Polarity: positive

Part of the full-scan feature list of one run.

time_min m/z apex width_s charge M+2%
18.25 132.972 4.1e0 5 - -
18.26 453.786 2.1e1 6 - -
18.26 158.009 1.2e1 3 - -
18.26 144.982 1.2e1 5 - -
18.26 257.872 6.1e0 6 - -
18.27 305.896 1.7e1 5 - -
18.27 235.872 1.5e1 3 - -
18.27 103.958 6.1e0 7 - -
18.27 238.370 4.1e0 4 - -
18.30 151.946 6.1e0 7 - -
18.30 273.870 5.1e0 4 - -
18.31 125.971 8.1e0 4 - -
18.31 245.874 6.1e0 12 - -
18.31 441.805 4.1e0 5 - -
18.32 124.960 8.1e0 7 - -
18.33 130.016 3.0e0 4 - -
18.34 408.795 3.4e1 5 - -
18.34 102.019 1.0e1 2 - -
18.35 100.510 1.3e1 4 - -
18.35 564.668 3.0e0 3 - -
18.35 146.980 3.0e0 4 - -
18.36 140.959 1.7e1 4 - -
18.36 139.021 4.8e0 6 - -
18.37 419.786 3.0e0 4 - -
18.38 302.891 5.1e0 5 - -
18.38 114.079 3.0e0 3 - -
18.40 156.963 1.3e1 3 - -
18.40 151.955 5.1e0 4 - -
18.40 110.519 3.0e0 7 - -
18.41 234.941 9.1e0 6 - -
18.42 118.945 1.9e1 10 - -
18.42 406.782 8.1e0 5 - -
18.42 129.046 4.1e0 6 - -
18.43 115.965 1.3e1 5 - -
18.43 140.949 9.1e0 3 - -
18.43 127.977 3.0e0 3 - -
18.43 236.945 1.0e1 4 - -
18.44 363.802 1.5e1 3 - -
18.44 264.864 6.1e0 4 - -
18.44 176.971 6.1e0 6 - -
18.44 102.089 3.0e0 4 - -
18.45 100.930 9.1e0 12 - -
18.45 179.077 3.0e0 5 - -
18.46 146.940 1.6e1 5 - -
18.46 163.941 1.3e1 5 - -
18.46 100.937 1.1e1 6 - -
18.46 261.882 6.1e0 4 - -
18.47 263.868 3.0e1 6 - -
18.47 480.749 5.1e0 3 - -
18.47 238.374 3.0e0 5 - -
18.49 256.883 9.1e0 3 - -
18.49 129.957 8.4e0 5 - -
18.49 179.077 3.0e0 5 - -
18.49 126.977 1.1e1 3 - -
18.50 158.010 1.1e1 6 - -
18.51 408.781 1.8e1 4 - -
18.52 143.960 4.3e1 5 - -
18.53 131.971 5.1e0 5 - -
18.54 154.991 6.4e0 5 - -
18.54 140.994 9.1e0 6 - -
18.54 358.821 3.0e0 3 - -
18.55 145.934 3.8e1 11 - -
18.57 297.110 3.0e0 5 - -
18.58 146.936 2.2e1 2 - -
18.58 163.937 9.1e0 6 - -
18.59 288.899 5.1e0 4 - -
18.60 115.966 9.1e0 4 - -
18.60 110.022 4.1e0 3 - -
18.60 131.942 3.8e0 5 - -
18.60 263.873 2.9e1 6 - -
18.60 125.962 6.1e0 5 - -
18.60 100.513 4.1e0 3 - -
18.61 182.982 3.0e1 3 - -
18.61 161.979 3.0e0 4 - -
18.62 135.946 2.5e1 17 - -
18.63 145.929 3.8e1 3 - -
18.65 274.853 4.2e0 4 - -
18.65 182.988 2.8e1 5 - -
18.65 154.968 1.5e1 5 - -
18.65 147.941 5.1e0 3 - -
18.67 163.945 1.5e1 6 - -
18.67 414.763 9.1e0 6 - -
18.67 144.966 8.1e0 4 - -
18.68 139.970 3.1e1 3 - -
18.68 263.871 1.9e1 6 - -
18.69 118.942 3.9e1 5 - -
18.69 261.876 7.1e0 6 - -
18.70 101.968 7.1e0 4 - -
18.71 145.933 4.0e1 7 - -
18.71 103.963 4.1e0 4 - -
18.71 258.887 3.8e1 5 - -
18.71 287.887 1.0e1 5 - -
18.71 111.029 5.1e0 7 - -
18.74 139.963 3.4e1 5 - -
18.74 135.947 2.8e1 5 - -
18.74 241.884 1.7e1 4 - -
18.75 140.995 1.1e1 4 - -
18.75 149.947 5.1e0 5 - -
18.76 112.959 8.1e0 4 - -
18.77 195.902 7.1e0 6 - -
